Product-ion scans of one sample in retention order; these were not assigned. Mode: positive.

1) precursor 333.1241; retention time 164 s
| m/z | rel. int. |
|---|---|
| 70.0655 | 11 |
| 85.9532 | 5 |
| 86.0966 | 9 |
| 91.8889 | 11 |
| 102.8761 | 5 |
| 109.1012 | 5 |
| 124.0840 | 5 |
| 208.1199 | 6 |
| 318.0985 | 9 |
| 333.1234 | 100 |

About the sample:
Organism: Mus musculus
MS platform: Q Exactive
Study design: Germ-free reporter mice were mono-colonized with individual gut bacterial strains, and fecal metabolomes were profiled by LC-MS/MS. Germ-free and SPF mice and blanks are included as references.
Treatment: mono-colonized with Klebsiella sp
Material: feces
Study: Mono-Colonized GF Reporter Mice
